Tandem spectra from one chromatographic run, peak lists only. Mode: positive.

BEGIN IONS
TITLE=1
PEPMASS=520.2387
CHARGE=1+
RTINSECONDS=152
57.034 83
71.050 788
83.050 69
85.029 999
107.049 59
114.091 97
129.055 254
135.081 39
147.065 42
159.080 56
163.075 270
167.070 380
175.075 42
187.075 133
195.101 280
207.101 61
219.101 44
221.117 62
END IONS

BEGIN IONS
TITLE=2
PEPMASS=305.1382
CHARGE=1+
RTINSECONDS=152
131.086 94
159.080 202
167.070 999
175.075 79
187.075 634
192.078 92
203.106 75
205.086 87
207.101 147
219.101 605
227.106 104
235.133 97
245.117 105
247.097 102
259.132 98
263.127 77
287.127 83
305.136 101
END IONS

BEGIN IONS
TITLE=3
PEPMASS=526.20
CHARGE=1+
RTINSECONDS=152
169.047 54
185.042 53
201.052 89
216.076 999
217.081 294
218.086 33
229.068 36
243.084 31
331.100 262
332.102 56
379.136 129
380.140 36
494.177 82
495.182 60
526.198 156
END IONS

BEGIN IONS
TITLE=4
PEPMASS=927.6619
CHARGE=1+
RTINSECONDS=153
64.472 19
64.475 19
927.661 999
END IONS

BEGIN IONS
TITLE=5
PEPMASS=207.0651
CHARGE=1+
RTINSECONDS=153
91.055 36
105.034 23
115.054 16
119.049 81
119.086 19
136.052 22
147.044 72
147.080 36
148.052 20
151.075 132
163.075 14
175.039 70
175.075 67
179.070 123
184.969 49
191.034 26
192.041 75
207.065 999
END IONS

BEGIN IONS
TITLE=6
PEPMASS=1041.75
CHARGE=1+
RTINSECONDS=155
1040.745 825
1041.748 999
END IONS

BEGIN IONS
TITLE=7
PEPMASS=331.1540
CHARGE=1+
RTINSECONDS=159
114.091 141
119.049 185
137.060 942
149.060 156
151.075 999
157.064 191
161.060 161
163.075 317
189.091 315
195.080 292
221.096 172
223.075 163
225.091 169
227.106 626
253.086 278
253.122 295
255.101 326
285.112 224
END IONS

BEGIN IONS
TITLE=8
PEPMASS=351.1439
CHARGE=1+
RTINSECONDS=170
67.055 999
68.058 41
69.034 95
81.034 44
85.029 54
97.029 32
109.029 33
114.092 44
127.039 267
END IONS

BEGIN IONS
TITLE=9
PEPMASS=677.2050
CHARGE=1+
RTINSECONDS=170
65.907 62
65.910 34
114.091 150
193.086 35
201.051 57
216.075 999
217.081 180
271.078 35
313.088 135
315.104 123
337.052 55
345.680 31
395.094 47
467.117 53
483.110 411
484.116 34
646.182 36
677.201 63
END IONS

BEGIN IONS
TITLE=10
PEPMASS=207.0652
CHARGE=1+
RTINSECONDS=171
91.055 376
93.070 41
105.034 57
119.049 999
120.053 66
123.080 40
147.044 895
147.116 67
148.047 58
157.039 134
164.047 45
174.985 46
175.039 820
176.042 75
179.070 119
184.969 216
192.042 185
207.065 294
END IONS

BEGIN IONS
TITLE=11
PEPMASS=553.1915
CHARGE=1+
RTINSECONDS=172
114.092 91
119.049 62
147.044 97
153.055 33
169.049 352
175.039 699
184.073 294
185.080 132
207.065 999
208.069 96
END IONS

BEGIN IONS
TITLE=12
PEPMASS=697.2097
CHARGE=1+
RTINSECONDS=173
67.055 49
105.034 183
123.044 95
127.039 46
135.042 37
179.031 33
197.042 43
215.052 125
249.075 45
289.068 39
309.094 999
310.098 69
END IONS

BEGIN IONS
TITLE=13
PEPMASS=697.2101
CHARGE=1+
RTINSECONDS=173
105.034 228
109.029 36
123.044 116
135.042 47
179.031 43
197.042 46
215.052 136
249.075 32
289.068 35
309.094 999
310.097 233
END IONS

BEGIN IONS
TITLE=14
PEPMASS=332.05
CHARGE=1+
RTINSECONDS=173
253.012 32
271.023 180
272.027 54
299.018 999
300.022 408
301.026 45
316.021 536
317.024 196
332.048 233
END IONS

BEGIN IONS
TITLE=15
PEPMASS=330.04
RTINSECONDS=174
271.023 140
299.018 999
315.013 177
316.021 496
330.036 126
END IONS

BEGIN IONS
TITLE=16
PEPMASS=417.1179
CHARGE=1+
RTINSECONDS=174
105.070 72
131.049 216
132.057 600
133.065 161
160.052 376
161.023 93
161.060 999
162.064 66
167.070 76
175.075 143
177.054 127
179.034 66
180.078 104
191.070 85
192.078 608
193.082 63
207.029 304
367.081 312
END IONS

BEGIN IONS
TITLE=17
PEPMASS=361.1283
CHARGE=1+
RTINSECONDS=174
67.055 561
69.034 96
81.034 51
95.013 79
95.049 30
105.034 999
106.037 46
109.028 37
127.039 120
END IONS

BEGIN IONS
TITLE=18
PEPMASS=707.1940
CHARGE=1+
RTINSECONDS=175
67.055 225
81.034 37
105.034 458
109.029 45
123.044 108
127.039 176
179.031 47
197.042 47
249.076 72
289.068 40
319.079 999
320.081 71
END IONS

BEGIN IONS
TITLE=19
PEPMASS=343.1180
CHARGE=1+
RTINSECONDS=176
67.055 999
68.058 34
81.034 47
99.044 50
105.034 689
109.029 53
127.039 303
END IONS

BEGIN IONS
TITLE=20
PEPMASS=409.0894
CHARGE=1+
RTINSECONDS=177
95.086 37
105.034 40
114.091 268
217.049 38
229.011 999
335.184 43
409.089 230
END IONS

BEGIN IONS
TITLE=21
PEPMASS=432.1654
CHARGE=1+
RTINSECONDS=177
105.034 32
114.091 132
130.041 109
131.049 364
133.065 55
145.065 128
147.044 68
150.067 92
161.060 195
162.067 999
163.074 108
167.070 71
207.029 262
209.044 142
277.052 44
337.070 894
338.073 131
END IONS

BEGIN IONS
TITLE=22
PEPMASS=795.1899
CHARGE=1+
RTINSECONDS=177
151.039 44
229.011 999
230.014 52
409.089 914
410.093 113
END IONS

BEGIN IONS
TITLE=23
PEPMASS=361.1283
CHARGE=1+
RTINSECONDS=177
67.055 742
69.034 143
81.034 94
85.029 36
95.050 35
97.029 43
99.045 31
105.034 999
106.037 44
109.029 59
127.039 218
END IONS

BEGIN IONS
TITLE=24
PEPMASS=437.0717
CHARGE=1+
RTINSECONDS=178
69.034 95
81.034 42
85.029 145
97.029 216
99.044 34
114.091 59
191.034 60
205.013 77
219.029 999
220.032 96
247.024 320
248.028 35
275.018 163
293.029 253
END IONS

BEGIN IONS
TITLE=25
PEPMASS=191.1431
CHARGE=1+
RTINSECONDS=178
61.011 133
71.050 131
95.086 153
105.070 143
105.963 119
107.086 277
109.065 203
109.101 776
121.101 272
131.086 373
133.101 213
135.080 723
145.101 130
147.117 160
149.096 169
150.951 115
173.132 512
191.143 999
END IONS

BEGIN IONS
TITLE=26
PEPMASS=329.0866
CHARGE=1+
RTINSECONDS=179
69.034 147
85.029 63
93.070 31
97.029 203
121.101 92
126.031 61
141.054 84
167.034 999
168.037 54
END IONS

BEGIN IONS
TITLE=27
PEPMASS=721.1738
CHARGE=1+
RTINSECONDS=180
105.034 999
106.037 34
229.031 109
393.094 246
END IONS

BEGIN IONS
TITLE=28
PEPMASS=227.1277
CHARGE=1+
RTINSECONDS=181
67.055 79
79.055 229
81.070 250
83.086 203
93.070 307
95.086 460
107.049 141
107.086 306
109.101 74
119.086 76
121.101 199
135.117 833
142.950 155
145.101 451
163.111 999
167.004 163
223.075 162
227.127 187
END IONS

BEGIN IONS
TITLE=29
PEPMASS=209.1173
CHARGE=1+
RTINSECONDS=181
55.055 272
67.055 354
69.070 242
79.055 563
81.070 492
83.086 273
93.070 862
95.086 999
107.049 235
107.086 705
109.101 211
117.070 214
119.086 219
121.101 246
135.117 754
145.101 595
163.112 439
203.938 206
END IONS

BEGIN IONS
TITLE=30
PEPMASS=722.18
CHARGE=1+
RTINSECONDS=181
105.034 999
106.037 98
229.031 107
393.094 190
394.097 69
END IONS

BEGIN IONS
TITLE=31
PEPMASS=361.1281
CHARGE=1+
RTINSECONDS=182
67.055 720
69.034 129
81.034 99
95.049 48
105.034 999
106.037 47
109.029 50
123.044 52
127.039 207
END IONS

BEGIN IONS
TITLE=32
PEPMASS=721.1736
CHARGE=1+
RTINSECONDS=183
105.034 999
106.037 39
114.092 39
229.031 187
393.094 272
END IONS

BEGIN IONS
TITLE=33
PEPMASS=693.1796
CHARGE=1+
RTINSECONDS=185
67.055 209
105.034 999
127.039 33
211.021 162
383.109 346
384.113 41
END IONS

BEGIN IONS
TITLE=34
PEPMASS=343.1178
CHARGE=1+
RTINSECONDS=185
67.055 662
81.034 34
95.049 46
105.034 999
106.037 36
109.029 34
127.039 142
END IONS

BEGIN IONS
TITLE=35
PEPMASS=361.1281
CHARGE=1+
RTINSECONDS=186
67.055 544
69.034 94
81.034 42
105.034 999
106.037 45
127.039 111
END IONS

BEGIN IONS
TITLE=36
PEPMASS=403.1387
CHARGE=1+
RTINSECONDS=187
131.049 144
132.057 161
133.028 228
133.065 80
137.060 345
147.044 140
149.060 113
160.052 253
161.023 134
161.060 391
165.055 777
167.070 223
177.055 227
180.078 246
191.070 182
192.078 999
193.049 204
353.102 119
END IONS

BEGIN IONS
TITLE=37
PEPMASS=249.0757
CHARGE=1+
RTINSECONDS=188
53.039 37
69.034 120
81.034 576
99.044 46
105.034 999
106.037 59
109.029 258
127.039 170
249.076 61
END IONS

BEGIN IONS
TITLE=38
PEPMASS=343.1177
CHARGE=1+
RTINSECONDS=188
67.055 999
68.058 32
81.034 38
99.044 47
105.034 606
109.029 50
127.039 299
END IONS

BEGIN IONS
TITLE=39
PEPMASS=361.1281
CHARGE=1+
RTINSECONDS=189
64.048 41
64.052 71
67.055 945
68.058 37
69.034 120
81.034 110
85.029 36
95.050 38
97.029 39
99.044 52
105.034 999
106.037 45
109.029 63
127.039 265
END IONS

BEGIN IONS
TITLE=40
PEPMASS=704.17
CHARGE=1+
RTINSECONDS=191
105.034 999
106.037 111
211.021 99
393.094 174
394.097 69
END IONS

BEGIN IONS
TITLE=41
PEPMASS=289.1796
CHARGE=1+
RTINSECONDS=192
95.086 7
109.101 11
121.102 31
135.044 57
135.080 24
147.080 12
159.081 7
161.096 43
173.096 19
175.076 24
177.091 12
185.096 124
187.111 22
199.111 13
211.112 11
253.159 17
271.170 11
289.180 999
END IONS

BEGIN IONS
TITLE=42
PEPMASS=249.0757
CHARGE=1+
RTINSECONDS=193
53.039 64
69.034 219
71.050 39
79.055 30
81.034 953
82.037 42
97.029 63
99.044 59
105.034 999
106.037 55
109.029 405
123.044 58
127.039 57
249.075 92
END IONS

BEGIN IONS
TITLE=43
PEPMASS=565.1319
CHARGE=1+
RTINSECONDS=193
63.910 75
105.034 247
109.029 50
123.044 115
249.076 31
281.045 32
289.068 68
299.040 32
429.115 999
430.119 131
END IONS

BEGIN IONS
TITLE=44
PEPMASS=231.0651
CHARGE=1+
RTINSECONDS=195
55.019 149
71.013 97
81.034 101
105.034 999
106.037 54
109.029 203
119.086 54
129.070 51
161.060 257
175.075 129
185.059 253
185.132 57
203.070 135
208.955 101
213.055 156
213.127 51
226.954 62
231.064 358
END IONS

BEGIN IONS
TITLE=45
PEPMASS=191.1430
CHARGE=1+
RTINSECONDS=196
71.050 410
85.065 204
97.065 183
105.070 328
107.086 946
109.101 907
119.086 193
121.101 834
123.080 189
131.085 528
133.101 504
135.080 294
145.101 254
147.117 382
149.133 262
150.951 193
173.132 601
191.143 999
END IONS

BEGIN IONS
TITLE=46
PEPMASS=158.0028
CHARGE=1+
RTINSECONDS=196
55.935 322
72.938 53
74.938 42
78.997 212
88.969 52
90.948 75
97.008 289
106.992 999
107.951 69
114.972 48
115.964 111
117.935 34
117.960 74
125.003 940
128.951 429
135.945 202
146.961 109
153.956 63
END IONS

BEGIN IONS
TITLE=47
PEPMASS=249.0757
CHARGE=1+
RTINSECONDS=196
53.039 70
63.940 60
63.944 99
69.034 192
81.034 719
81.070 36
97.029 70
99.044 49
105.034 999
106.037 51
109.029 333
119.086 35
121.101 59
123.044 44
127.039 51
161.060 61
188.925 45
249.074 81
END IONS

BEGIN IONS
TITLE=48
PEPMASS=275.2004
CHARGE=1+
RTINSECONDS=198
55.055 221
67.055 288
69.070 294
81.070 457
91.055 394
93.070 427
95.086 309
105.070 859
107.086 374
109.101 218
119.086 788
121.101 327
131.086 233
133.101 947
145.101 441
147.117 776
161.132 223
275.200 999
END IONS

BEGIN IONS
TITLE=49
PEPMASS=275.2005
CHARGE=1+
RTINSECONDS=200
55.055 263
67.055 276
69.070 215
79.055 260
81.070 464
91.055 417
93.070 378
95.086 348
105.070 722
107.086 378
119.086 649
121.101 207
131.086 220
133.101 999
134.104 217
145.101 292
147.117 619
275.200 614
END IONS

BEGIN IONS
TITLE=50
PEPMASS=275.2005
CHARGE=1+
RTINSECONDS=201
55.055 209
67.055 259
69.070 217
81.070 442
91.055 374
93.070 369
95.086 305
105.070 673
107.086 373
109.101 202
119.086 698
121.101 232
131.085 247
133.101 999
145.101 259
147.117 637
159.117 220
275.200 825
END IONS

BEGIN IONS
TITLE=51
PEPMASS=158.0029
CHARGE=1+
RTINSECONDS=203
55.935 304
72.938 52
74.938 39
78.997 184
88.969 50
90.948 67
97.008 280
106.992 999
107.951 57
114.972 42
115.964 105
117.935 31
117.960 79
125.003 946
128.951 407
135.945 206
146.961 104
153.956 59
END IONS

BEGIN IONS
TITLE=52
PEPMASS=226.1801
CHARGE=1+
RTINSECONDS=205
55.055 323
57.071 255
67.055 314
69.070 380
71.086 168
81.070 845
83.086 792
93.070 301
95.086 657
97.065 254
97.101 534
107.086 586
109.102 206
111.081 211
121.101 434
163.148 658
180.174 999
226.180 351
END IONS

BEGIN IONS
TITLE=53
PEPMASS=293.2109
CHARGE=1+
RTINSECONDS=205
67.055 696
69.070 815
71.050 418
79.055 553
81.070 947
93.070 856
95.050 470
95.086 816
97.065 388
107.086 971
109.101 567
119.086 551
133.101 491
135.117 999
149.096 406
151.111 403
275.200 398
293.210 383
END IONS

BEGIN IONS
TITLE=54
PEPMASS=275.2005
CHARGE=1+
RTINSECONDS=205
64.055 413
67.055 235
69.070 241
79.055 225
81.070 448
91.054 358
93.070 339
95.086 420
105.070 723
107.086 358
119.085 726
131.085 255
133.101 835
145.101 284
147.117 793
159.117 229
161.132 224
275.200 999
END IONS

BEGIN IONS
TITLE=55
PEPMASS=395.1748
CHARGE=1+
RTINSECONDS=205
98.097 999
99.100 32
114.091 30
182.154 165
311.117 517
312.121 52
END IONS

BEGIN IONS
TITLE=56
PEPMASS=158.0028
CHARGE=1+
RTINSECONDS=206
55.935 303
72.938 49
74.938 49
78.997 201
88.969 49
90.948 69
97.008 286
106.992 999
107.951 56
114.972 44
115.964 115
117.935 37
117.960 87
125.002 960
128.951 397
135.945 190
146.961 100
153.956 58
END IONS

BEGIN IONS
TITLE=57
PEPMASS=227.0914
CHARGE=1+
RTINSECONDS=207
67.055 46
81.070 85
83.086 69
95.086 59
97.101 55
107.086 37
121.101 51
137.060 56
142.950 37
152.083 199
153.054 229
167.004 41
168.078 669
169.081 55
180.174 77
195.065 999
196.069 80
212.067 81
END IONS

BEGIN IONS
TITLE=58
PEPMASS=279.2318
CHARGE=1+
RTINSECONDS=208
55.055 130
57.071 121
61.011 143
67.055 615
69.070 245
79.055 172
81.070 999
83.086 163
93.070 271
95.086 956
107.086 238
109.101 552
119.086 157
121.101 285
123.117 206
135.117 295
147.116 130
149.023 747
END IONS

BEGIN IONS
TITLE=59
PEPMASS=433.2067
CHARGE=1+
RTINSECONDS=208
55.055 66
83.050 104
101.060 40
111.044 254
127.075 64
129.055 32
155.070 999
156.073 60
173.081 203
217.107 83
END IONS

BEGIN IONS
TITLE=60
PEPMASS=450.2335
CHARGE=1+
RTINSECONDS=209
83.049 34
111.044 126
127.075 33
155.070 999
156.073 42
173.081 221
217.107 160
433.206 47
END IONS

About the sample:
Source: Euphorbiaceae
Instrument: Q-Exactive Plus
Study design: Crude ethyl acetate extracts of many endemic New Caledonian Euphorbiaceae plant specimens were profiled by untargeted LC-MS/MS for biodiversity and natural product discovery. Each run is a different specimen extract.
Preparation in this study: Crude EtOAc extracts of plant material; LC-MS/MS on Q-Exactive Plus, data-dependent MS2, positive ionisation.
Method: Q-Exactive Plus, ddMS2, positive mode
Material: plant crude extract
Setting: New Caledonia
Extract: ethyl acetate
Title: New Caledonian Euphorbiaceae part2
MassIVE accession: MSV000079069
